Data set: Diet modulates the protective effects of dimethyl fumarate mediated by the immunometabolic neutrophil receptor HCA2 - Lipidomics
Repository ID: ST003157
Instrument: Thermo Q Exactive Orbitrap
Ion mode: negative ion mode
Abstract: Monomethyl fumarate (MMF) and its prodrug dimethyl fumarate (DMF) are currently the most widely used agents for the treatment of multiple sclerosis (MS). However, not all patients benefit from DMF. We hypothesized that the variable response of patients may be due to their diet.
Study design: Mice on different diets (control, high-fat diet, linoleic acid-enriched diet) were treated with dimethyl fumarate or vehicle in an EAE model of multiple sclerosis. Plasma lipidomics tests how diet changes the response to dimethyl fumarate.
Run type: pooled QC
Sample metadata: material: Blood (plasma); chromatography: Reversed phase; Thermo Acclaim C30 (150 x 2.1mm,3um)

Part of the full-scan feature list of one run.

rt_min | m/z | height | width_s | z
25.03 | 1182.9608 | 4.2e4 | 105 | -
25.03 | 1126.8970 | 4.0e4 | 144 | -
25.05 | 997.8306 | 5.0e4 | 528 | -
25.05 | 901.8520 | 4.3e4 | 113 | -
25.05 | 1272.7608 | 4.3e4 | 147 | -
25.05 | 697.8884 | 4.1e4 | 37 | -
25.05 | 855.8359 | 3.1e4 | 168 | -
25.05 | 984.8424 | 2.9e4 | 218 | -
25.12 | 1038.8163 | 2.8e4 | 218 | -
25.17 | 1190.7554 | 5.0e4 | 137 | -
25.21 | 935.8453 | 3.9e4 | 86 | -
25.28 | 1194.9954 | 2.9e4 | 324 | -
25.28 | 1100.7995 | 2.8e4 | 37 | -
25.28 | 1365.9770 | 2.7e4 | 179 | -
25.30 | 1026.8097 | 2.9e4 | 22 | -
25.42 | 1164.9582 | 5.6e4 | 63 | -
25.42 | 719.8605 | 3.3e4 | 141 | -
25.44 | 1306.1154 | 3.5e4 | 92 | -
25.44 | 1184.9617 | 2.9e4 | 118 | -
25.65 | 923.8231 | 2.8e4 | 31 | -
25.67 | 1042.8080 | 3.0e4 | 58 | -
25.74 | 1217.7795 | 2.9e4 | 197 | -
25.74 | 647.8611 | 2.7e4 | 83 | -
25.77 | 1202.7830 | 3.4e4 | 65 | -
25.77 | 987.7990 | 3.1e4 | 22 | -
25.88 | 719.8606 | 2.7e4 | 96 | -
26.00 | 1112.8221 | 3.2e4 | 26 | -
26.02 | 1124.7673 | 2.9e4 | 81 | -
26.09 | 636.8288 | 2.7e4 | 84 | -
26.09 | 1389.2094 | 2.7e4 | 12 | -
26.16 | 851.8243 | 2.7e4 | 48 | -
26.18 | 1138.7830 | 2.7e4 | 11 | -
26.22 | 1027.8319 | 3.5e4 | 42 | -
26.22 | 1554.7375 | 2.9e4 | 34 | -
26.29 | 566.9012 | 4.6e4 | 27 | -
26.29 | 702.8767 | 3.9e4 | 73 | -
26.29 | 770.8640 | 3.0e4 | 29 | -
26.34 | 1326.7335 | 2.9e4 | 56 | -
26.38 | 875.8720 | 4.7e4 | 136 | -
26.41 | 760.8625 | 3.1e4 | 16 | -
26.41 | 1394.7206 | 2.8e4 | 58 | -
26.43 | 1136.9256 | 5.8e4 | 282 | -
26.46 | 1147.8168 | 3.2e4 | 448 | -
26.48 | 889.8294 | 2.7e4 | 32 | -
26.50 | 799.8710 | 5.0e4 | 240 | -
26.50 | 1269.7729 | 3.0e4 | 67 | -
26.50 | 1408.7385 | 2.9e4 | 30 | -
26.73 | 1032.8130 | 2.7e4 | 38 | -
26.75 | 1286.7742 | 2.8e4 | 41 | -
26.77 | 1305.1128 | 3.5e4 | 253 | -
26.77 | 772.8042 | 2.8e4 | 109 | -
26.79 | 848.8660 | 3.0e4 | 80 | -
26.82 | 1070.7959 | 2.9e4 | 42 | -
26.87 | 702.8768 | 3.3e4 | 31 | -
26.91 | 1022.7992 | 2.9e4 | 65 | -
26.98 | 1038.8169 | 2.8e4 | 25 | -
27.04 | 1013.8157 | 5.1e4 | 308 | -
27.09 | 1154.9285 | 4.5e4 | 75 | 1
27.09 | 688.4298 | 2.9e4 | 22 | -
27.13 | 1109.8979 | 3.3e4 | 101 | -
27.13 | 1334.1474 | 2.8e4 | 57 | -
27.13 | 1554.7376 | 2.7e4 | 35 | -
27.16 | 1149.7908 | 3.7e4 | 189 | 1
27.18 | 1095.8201 | 3.3e4 | 249 | -
27.18 | 753.8542 | 3.0e4 | 42 | -
27.18 | 1166.7986 | 2.9e4 | 10 | -
27.25 | 998.8226 | 3.8e4 | 106 | -
27.25 | 934.8223 | 2.9e4 | 121 | -
27.32 | 634.8891 | 3.4e4 | 44 | -
27.47 | 1108.8958 | 3.4e4 | 24 | -
27.47 | 1258.7443 | 3.3e4 | 263 | -
27.52 | 1030.8197 | 2.9e4 | 39 | -
27.54 | 1044.8343 | 2.9e4 | 59 | -
27.54 | 636.8286 | 2.7e4 | 98 | -
27.63 | 1364.7925 | 2.9e4 | 84 | -
27.75 | 1204.7744 | 4.3e4 | 93 | -
27.75 | 1128.8986 | 2.8e4 | 85 | -
27.77 | 1201.7865 | 3.9e4 | 53 | -
27.79 | 702.8769 | 3.5e4 | 206 | -
27.84 | 1215.8031 | 2.7e4 | 76 | -
27.86 | 1326.7330 | 3.4e4 | 91 | -
27.88 | 1098.8051 | 2.9e4 | 123 | -
27.90 | 1004.3311 | 3.5e4 | 10 | -
27.90 | 1127.9001 | 3.2e4 | 133 | -
27.90 | 1032.8124 | 3.1e4 | 39 | -
27.90 | 1156.9295 | 3.0e4 | 104 | -
27.90 | 916.6305 | 3.0e4 | 21 | -
27.90 | 1333.1444 | 2.8e4 | 29 | -
27.93 | 1165.9555 | 6.3e4 | 14 | -
27.93 | 1137.9282 | 6.1e4 | 68 | -
27.93 | 1183.9619 | 4.7e4 | 21 | -
27.93 | 1222.0215 | 4.7e4 | 69 | 1
27.93 | 1334.1458 | 3.8e4 | 9 | -
27.93 | 1098.8664 | 3.5e4 | 29 | -
27.93 | 1212.9933 | 3.2e4 | 68 | -
27.93 | 1071.8221 | 3.1e4 | 51 | -
28.09 | 1408.7363 | 2.9e4 | 75 | -
28.27 | 696.3975 | 3.8e4 | 96 | -
28.29 | 1283.7853 | 2.8e4 | 36 | -
28.36 | 1105.8132 | 3.2e4 | 23 | -
